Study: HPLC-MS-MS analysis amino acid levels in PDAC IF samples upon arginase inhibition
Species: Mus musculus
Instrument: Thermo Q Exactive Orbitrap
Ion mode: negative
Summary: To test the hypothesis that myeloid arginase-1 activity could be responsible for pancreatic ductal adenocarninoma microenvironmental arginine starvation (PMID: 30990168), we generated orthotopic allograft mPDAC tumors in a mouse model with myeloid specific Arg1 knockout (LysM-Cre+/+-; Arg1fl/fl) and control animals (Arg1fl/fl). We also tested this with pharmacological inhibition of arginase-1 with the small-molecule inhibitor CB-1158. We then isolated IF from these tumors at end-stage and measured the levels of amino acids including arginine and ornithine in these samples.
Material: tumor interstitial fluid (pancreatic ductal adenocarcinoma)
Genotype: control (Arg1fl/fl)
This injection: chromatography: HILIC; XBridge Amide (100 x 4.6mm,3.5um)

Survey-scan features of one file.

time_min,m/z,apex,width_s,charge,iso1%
6.59,160.0405,1.1e5,7,-,-
6.59,232.9247,1.1e5,10,-,-
6.59,225.0438,9.7e4,9,-,-
6.59,127.8974,9.5e4,33,-,-
6.59,326.0011,8.2e4,10,-,-
6.59,197.0066,8.0e4,6,-,-
6.59,260.0410,7.9e4,9,-,-
6.59,160.9413,7.5e4,9,-,-
6.59,232.9792,6.1e4,11,-,-
6.59,119.0461,5.7e4,6,-,-
6.59,146.9646,5.3e4,7,-,-
6.59,154.9474,4.8e4,10,-,-
6.59,352.9453,4.6e4,27,-,-
6.59,173.9576,4.6e4,11,-,-
6.59,92.9749,4.4e4,7,-,-
6.59,197.0318,3.2e4,9,-,-
6.59,141.0557,3.0e4,32,-,-
6.61,124.9881,4.1e5,24,1,7
6.61,177.0228,1.5e5,9,-,-
6.61,282.0457,9.0e4,10,-,-
6.61,210.9724,6.4e4,22,-,-
6.61,112.0040,6.0e4,16,-,-
6.61,143.0455,5.7e4,17,-,-
6.61,167.0350,5.5e4,9,-,-
6.61,153.9805,5.4e4,9,-,-
6.61,173.0456,5.3e4,25,-,-
6.61,288.0363,5.2e4,12,-,-
6.61,199.0124,5.0e4,17,-,-
6.61,344.0119,4.8e4,6,-,-
6.61,140.9832,4.5e4,12,-,-
6.61,63.9624,4.2e4,7,-,-
6.61,173.0713,3.8e4,22,-,-
6.61,168.9142,2.5e4,20,-,-
6.61,210.9012,2.3e4,10,-,-
6.64,190.0544,5.6e5,10,-,-
6.64,125.9002,2.6e5,34,-,-
6.64,208.9962,2.0e5,32,-,-
6.64,208.9941,1.6e5,19,-,-
6.64,89.0218,1.3e5,24,-,-
6.64,172.0253,1.1e5,23,-,-
6.64,87.0453,8.1e4,20,-,-
6.64,226.9792,6.5e4,10,-,-
6.64,291.0357,5.9e4,12,-,-
6.64,154.0576,5.7e4,49,-,-
6.64,209.0023,4.7e4,19,-,-
6.64,181.0119,4.4e4,14,-,-
6.64,209.3031,3.8e4,23,-,-
6.64,255.1601,3.7e4,11,-,-
6.64,187.1339,3.3e4,19,-,-
6.64,162.0772,2.4e4,20,-,-
6.64,239.1648,1.8e4,16,-,-
6.66,83.0142,3.3e5,16,-,-
6.66,181.0507,1.9e5,12,-,-
6.66,122.0855,1.4e5,84,-,-
6.66,169.8776,1.3e5,26,-,-
6.66,352.0471,1.2e5,17,-,-
6.66,147.0663,1.1e5,22,-,-
6.66,270.9860,8.3e4,13,-,-
6.66,250.0567,8.3e4,13,-,-
6.66,325.0778,7.9e4,10,-,-
6.66,208.9992,7.8e4,20,-,-
6.66,364.0705,7.5e4,12,-,-
6.66,382.0632,6.9e4,13,-,-
6.66,382.0819,6.9e4,9,-,-
6.66,158.1187,6.3e4,7,-,-
6.66,208.0615,6.2e4,7,-,-
6.66,127.0038,5.4e4,22,-,-
6.66,118.0146,4.7e4,17,-,-
6.66,218.0306,4.6e4,13,-,-
6.66,148.0439,4.2e4,55,-,-
6.66,119.0253,3.9e4,85,-,-
6.66,68.9982,3.9e4,10,-,-
6.66,417.0258,3.3e4,19,-,-
6.66,309.0467,3.3e4,13,-,-
6.66,209.0199,3.3e4,14,-,-
6.66,141.0298,2.5e4,19,-,-
6.66,221.0303,2.3e4,6,-,-
6.68,102.0196,3.4e5,16,-,-
6.68,364.0524,1.9e5,13,1,14
6.68,208.9776,1.6e5,25,-,-
6.68,348.0398,1.4e5,19,-,-
6.68,142.9940,1.3e5,16,-,-
6.68,175.0248,1.3e5,16,-,-
6.68,370.0577,1.0e5,12,-,-
6.68,176.0387,9.0e4,19,-,-
6.68,307.0670,8.0e4,12,-,-
6.68,373.0782,4.7e4,7,-,-
6.68,226.9587,4.5e4,9,-,-
6.68,208.9524,3.8e4,10,-,-
6.68,321.0831,3.1e4,12,-,-
6.68,142.9789,2.6e4,10,-,-
6.71,365.0367,2.9e5,12,1,10
6.71,281.0513,2.5e5,17,1,12
6.71,235.9968,1.5e5,10,-,-
6.71,383.0472,1.4e5,12,-,-
6.71,251.0409,1.2e5,16,-,-
6.71,196.9858,1.1e5,13,-,-
6.71,130.0146,8.2e4,29,-,-
6.71,308.0991,8.0e4,17,-,-
6.71,220.9957,6.5e4,49,-,-
6.71,255.0121,6.5e4,14,-,-
6.71,280.0674,6.4e4,16,-,-
6.71,237.0080,5.4e4,19,-,-
6.71,355.0673,5.2e4,10,-,-
6.71,210.9744,4.9e4,25,-,-
6.71,312.1663,4.7e4,6,-,-
6.71,264.0440,3.7e4,17,-,-
6.71,169.8745,3.4e4,12,-,-
6.71,193.0714,3.2e4,25,-,-
6.71,352.9895,3.0e4,10,-,-
6.71,239.0325,3.0e4,14,-,-
6.73,347.0259,5.9e5,13,1,13
6.73,254.0153,5.8e5,22,-,-
6.73,245.0302,2.5e5,12,-,-
6.73,114.9363,2.3e5,30,-,-
6.73,200.0201,2.1e5,26,-,-
6.73,177.0405,1.8e5,24,-,-
6.73,204.1005,1.4e5,9,-,-
6.73,191.0391,1.3e5,15,-,-
6.73,116.9345,1.0e5,30,-,-
6.73,253.0312,9.7e4,17,-,-
6.73,201.1133,9.3e4,9,-,-
6.73,156.0303,6.2e4,33,-,-
6.73,237.9936,5.9e4,9,-,-
6.73,245.0126,5.2e4,6,-,-
6.73,89.2006,5.0e4,12,-,-
6.73,305.0128,4.9e4,9,-,-
6.73,336.9712,4.6e4,29,-,-
6.73,131.0236,4.3e4,15,-,-
6.73,236.9712,3.7e4,49,-,-
6.73,242.9967,3.1e4,6,-,-
6.76,157.9943,4.3e5,58,-,-
6.76,151.0612,3.4e5,12,-,-
6.76,267.1084,2.4e5,10,-,-
6.76,113.0357,1.2e5,14,-,-
6.76,262.0565,9.1e4,12,-,-
6.76,254.9678,7.8e4,36,-,-
6.76,187.0014,5.9e4,20,-,-
6.76,273.0074,5.6e4,10,-,-
6.76,396.9834,5.2e4,33,-,-
6.76,359.0306,4.6e4,6,-,-
6.76,180.0879,4.2e4,50,-,-
6.76,94.0298,3.7e4,24,-,-
6.76,121.0392,3.5e4,62,-,-
6.78,94.9807,7.7e4,23,-,-
6.78,85.9999,4.4e4,22,-,-
6.78,112.9225,3.8e4,13,-,-
6.78,199.0589,3.0e4,6,-,-
6.78,106.0410,2.1e4,16,-,-
6.81,134.0473,1.6e5,27,-,-
6.81,146.0282,1.6e5,10,-,-
6.81,141.0228,1.1e5,17,-,-
6.81,156.9977,1.1e5,56,-,-
6.81,151.0402,1.0e5,11,-,-
6.81,141.0215,9.0e4,14,-,-
6.81,320.0448,7.6e4,6,1,36
6.81,311.0522,7.4e4,7,-,-
6.81,238.0489,6.9e4,9,-,-
6.81,235.9735,6.1e4,45,-,-
6.81,321.1474,5.6e4,10,-,-
6.81,140.9717,5.2e4,12,-,-
6.81,202.0722,4.5e4,9,-,-
6.81,141.1928,4.3e4,9,-,-
6.81,338.0553,3.4e4,7,-,-
6.81,243.1600,3.3e4,12,-,-
6.81,203.0498,3.3e4,7,-,-
6.81,156.9383,3.0e4,14,-,-
6.81,150.0353,3.0e4,7,-,-
6.81,93.0457,2.3e4,6,-,-
6.81,141.0264,2.2e4,11,-,-
6.83,201.0256,4.0e5,49,1,12
6.83,277.0565,2.8e5,6,-,-
6.83,138.0561,2.3e5,10,-,-
6.83,223.0201,2.0e5,14,-,-
6.83,127.0013,1.8e5,19,-,-
6.83,299.0064,1.6e5,17,-,-
6.83,167.8776,1.5e5,29,-,-
6.83,178.0180,1.1e5,11,-,-
6.83,195.0874,9.5e4,14,-,-
6.83,326.1107,7.7e4,10,-,-
6.83,302.0662,7.5e4,11,-,-
6.83,196.0285,7.0e4,10,-,-
6.83,135.0662,5.3e4,9,-,-
6.83,171.8744,4.9e4,27,-,-
6.83,182.0461,4.6e4,11,-,-
6.83,320.9972,4.5e4,27,-,-
6.83,134.9883,4.0e4,8,-,-
6.83,101.0607,3.2e4,9,-,-
6.83,138.9877,3.0e4,7,-,-
6.83,283.0287,2.9e4,13,-,-
6.83,119.0306,2.9e4,9,-,-
6.83,125.0434,2.7e4,9,-,-
6.83,135.0125,2.6e4,11,-,-
6.83,180.0379,2.4e4,12,-,-
6.83,142.0148,2.3e4,10,-,-
6.83,305.0232,2.1e4,7,-,-
6.85,295.0671,3.1e5,6,-,-
6.85,217.0343,1.7e5,6,-,-
6.85,303.0834,1.5e5,9,-,-
6.85,233.0080,1.4e5,6,-,-
6.85,238.9937,1.2e5,36,-,-
6.85,117.0751,8.1e4,191,-,-
6.85,171.0276,8.0e4,17,-,-
6.85,60.0182,6.7e4,10,-,-
6.85,61.0204,5.7e4,10,-,-
6.85,60.0199,5.3e4,16,-,-
6.85,251.0787,3.4e4,6,-,-
6.85,110.0360,2.6e4,10,-,-
6.88,136.0283,2.6e5,8,-,-
6.88,192.9899,1.3e5,7,-,-
6.88,208.9641,1.2e5,7,-,-
6.88,306.0580,9.1e4,7,-,-
6.88,141.0624,4.7e4,19,-,-
6.88,157.0442,2.8e4,11,-,-
6.88,105.0015,2.4e4,9,-,-
6.88,91.0506,2.1e4,17,-,-
6.90,195.8110,6.2e5,4,-,-
6.90,208.1192,4.7e5,8,1,9
6.90,165.0194,2.2e5,7,-,-
6.90,153.8686,1.3e5,4,-,-
6.90,192.0336,1.1e5,16,-,-
6.90,208.0653,9.2e4,10,-,-
6.90,119.9470,5.9e4,8,-,-
6.90,139.0513,3.9e4,167,-,-
6.90,161.0820,3.1e4,8,-,-
6.90,197.0929,2.1e4,17,-,-
6.92,160.8421,5.0e5,6,-,-
6.92,132.9465,4.9e5,20,-,-
6.92,135.8948,4.8e5,6,-,-
6.92,192.9586,4.4e5,12,-,-
6.92,162.8392,4.1e5,6,-,-
6.92,173.0056,4.0e5,10,-,-
6.92,132.8679,3.6e5,9,-,-
6.92,245.0068,2.5e5,7,-,-
6.92,132.9003,2.0e5,6,-,-
6.92,115.0037,2.0e5,9,-,-
6.92,255.8220,1.8e5,4,-,-
6.92,257.8189,1.8e5,4,-,-
6.92,194.9556,1.5e5,10,-,-
6.92,168.8578,1.4e5,6,-,-
6.92,150.8867,1.3e5,6,-,-
6.92,152.8838,1.2e5,6,-,-
6.92,166.8606,1.2e5,6,-,-
6.92,137.8918,1.1e5,6,-,-
6.92,184.8317,1.0e5,7,-,-
6.92,196.0408,1.0e5,6,-,-
6.92,159.0300,9.7e4,9,-,-
6.92,182.8345,9.6e4,7,-,-
6.92,162.0232,9.1e4,7,-,-
6.92,247.0040,8.5e4,6,-,-
6.92,258.9918,7.5e4,9,-,-
6.92,242.7898,5.3e4,6,-,-
6.92,167.0352,5.0e4,9,-,-
6.92,227.3551,4.8e4,21,-,-
6.92,176.9812,4.7e4,9,-,-
6.92,226.6361,4.1e4,8,-,-
6.92,214.9965,3.9e4,6,-,-
6.92,215.0147,3.8e4,17,-,-
6.92,331.2644,2.3e4,22,-,-
6.95,128.8922,3.8e5,12,1,12
6.95,168.9143,2.6e5,22,-,-
6.95,162.8426,2.5e5,7,-,-
6.95,163.8404,2.5e5,6,-,-
6.95,164.8397,2.0e5,6,-,-
6.95,163.0249,2.0e5,7,-,-
6.95,165.8374,1.8e5,6,-,-
6.95,170.9113,1.7e5,21,-,-
6.95,148.8638,1.4e5,21,-,-
6.95,209.0302,1.3e5,9,-,-
6.95,152.0024,1.2e5,10,-,-
6.95,166.8353,1.0e5,6,-,-
6.95,213.0171,8.4e4,9,-,-
6.95,154.9339,6.0e4,12,-,-
6.95,155.9112,5.6e4,7,-,-
6.95,167.8347,5.4e4,6,-,-
6.95,250.9814,4.8e4,6,-,-
6.95,187.0613,4.7e4,7,-,-
6.95,180.0339,4.4e4,7,-,-
6.95,157.9083,4.3e4,6,-,-
6.95,168.8322,4.2e4,6,-,-
6.95,286.9120,4.1e4,13,-,-
6.95,194.9059,4.1e4,4,-,-
6.95,166.9838,3.6e4,42,-,-
6.95,283.0517,3.4e4,6,-,-
6.95,176.8434,2.8e4,7,-,-
6.97,144.8698,4.7e5,21,-,-
6.97,146.8668,3.8e5,21,-,-
6.97,210.9317,2.8e5,10,-,-
6.97,209.9341,8.7e4,7,-,-
6.97,151.0071,6.2e4,9,-,-
6.97,152.9366,5.9e4,20,-,-
6.97,269.2486,1.8e4,15,-,-
7.00,178.0510,7.4e4,21,-,-
7.00,258.9208,2.1e4,12,-,-
7.00,174.0230,1.7e4,15,-,-
7.02,86.0252,1.0e5,20,-,-
7.02,148.0075,3.0e4,9,-,-
7.02,128.0288,2.2e4,11,-,-
7.02,295.2280,1.5e4,14,-,-
7.05,239.1652,3.6e4,15,-,-
7.05,305.2489,1.5e4,12,-,-
7.05,152.0134,1.5e4,11,-,-
7.05,80.9172,1.5e4,11,-,-
7.05,151.9845,1.5e4,8,-,-
7.05,229.1445,1.3e4,8,-,-
7.07,125.0011,4.3e5,6,-,-
7.07,174.9643,4.7e4,21,-,-
7.07,262.0600,3.0e4,12,-,-
7.10,72.9432,4.6e5,12,-,-
7.10,195.9761,1.3e5,9,-,-
7.10,89.9697,1.1e5,12,-,-
7.10,144.9699,7.3e4,12,-,-
7.10,128.0298,6.7e4,11,-,-
7.10,123.9494,6.1e4,12,-,-
7.10,227.1288,4.7e4,12,-,-
7.10,127.9434,2.5e4,9,-,-
7.10,329.4831,2.4e4,9,-,-
7.10,91.9668,1.8e4,8,-,-
7.10,127.0169,1.6e4,8,-,-
7.10,460.9926,1.2e4,6,-,-
7.12,70.9461,6.2e5,12,-,-
7.12,393.2780,4.0e5,15,1,20
7.12,140.9759,2.5e5,12,-,-
7.12,142.9729,2.4e5,12,-,-
7.12,87.9730,2.0e5,12,-,-
7.12,193.9790,1.0e5,12,-,-
7.12,74.9403,8.1e4,14,-,-
7.12,319.2413,7.1e4,14,-,-
7.12,125.9465,7.0e4,12,-,-
7.12,197.9732,6.5e4,12,-,-
7.12,108.9198,4.2e4,9,-,-
7.12,391.9777,4.2e4,15,-,-
7.12,101.0607,3.9e4,11,-,-
7.12,106.9226,3.3e4,11,-,-
7.12,201.1135,3.1e4,11,-,-
7.12,328.4841,2.8e4,8,-,-
7.12,321.2380,2.5e4,9,-,-
7.12,78.9192,2.0e4,8,-,-
7.12,152.9960,1.8e4,9,-,-
7.12,301.9824,1.8e4,8,-,-
7.12,165.0995,1.7e4,6,-,-
7.12,165.0558,1.6e4,12,-,-
7.12,216.9054,1.6e4,11,-,-
7.12,299.2592,1.5e4,11,-,-
7.12,139.0168,1.5e4,8,-,-
7.12,303.9792,1.5e4,6,-,-
7.12,341.2070,1.4e4,8,-,-
7.12,462.9902,1.3e4,6,-,-
7.12,164.0355,1.3e4,9,-,-
7.15,94.9905,6.4e5,15,-,-
7.15,158.0823,5.0e5,21,-,-
7.15,131.0350,4.1e5,15,-,-
7.15,144.0666,3.4e5,59,1,7
7.15,96.9874,2.6e5,15,-,-
7.15,164.0121,2.0e5,11,-,-
7.15,159.0663,1.1e5,12,-,-
7.15,128.0305,1.0e5,8,-,-
7.15,80.9752,7.8e4,11,-,-
7.15,365.2469,6.6e4,14,1,24
7.15,166.0091,5.8e4,9,-,-
7.15,192.0667,4.1e4,14,-,-
7.15,112.9992,4.1e4,11,-,-
7.15,339.2099,3.7e4,11,-,-
7.15,82.9721,3.5e4,9,-,-
7.15,128.0418,3.1e4,11,-,-
7.15,197.0223,3.1e4,9,-,-
7.15,315.2096,3.0e4,9,-,-
7.15,169.0288,2.7e4,6,-,-
7.15,108.0294,2.7e4,9,-,-
7.15,253.0848,2.6e4,6,-,-
7.15,123.0615,2.2e4,15,-,-
7.15,152.0354,1.8e4,8,-,-
7.15,188.1010,1.6e4,6,-,-
7.18,61.0183,5.1e5,6,-,-
7.18,131.0454,1.0e5,9,-,-
7.18,83.0506,9.2e4,12,-,-
7.18,100.0404,2.7e4,9,-,-
7.18,190.0544,2.1e4,14,-,-
7.20,130.9573,3.5e5,25,-,-
7.20,102.0195,3.3e5,25,-,-
7.20,88.0043,2.6e5,16,-,-
7.20,132.8863,1.5e5,18,-,-
7.20,132.9544,1.4e5,22,-,-
7.20,172.0981,1.3e5,17,-,-
7.20,198.9543,1.1e5,15,-,-
7.20,128.0403,9.3e4,11,-,-
7.20,252.9416,8.6e4,17,-,-
7.20,82.9545,8.5e4,8,-,-
7.20,148.0648,8.3e4,12,-,-
7.20,135.0758,3.1e4,12,-,-
7.23,210.9317,5.3e5,6,-,-
7.23,185.0223,4.9e5,6,-,-
7.23,195.0104,4.1e5,6,-,-
7.23,96.9695,3.6e5,17,-,-
7.23,173.0045,3.4e5,11,-,-
7.23,85.0300,3.1e5,16,-,-
7.23,148.9911,2.8e5,13,-,-
7.23,162.8426,2.8e5,4,-,-
7.23,163.8405,2.6e5,6,-,-
7.23,165.8374,2.6e5,6,-,-
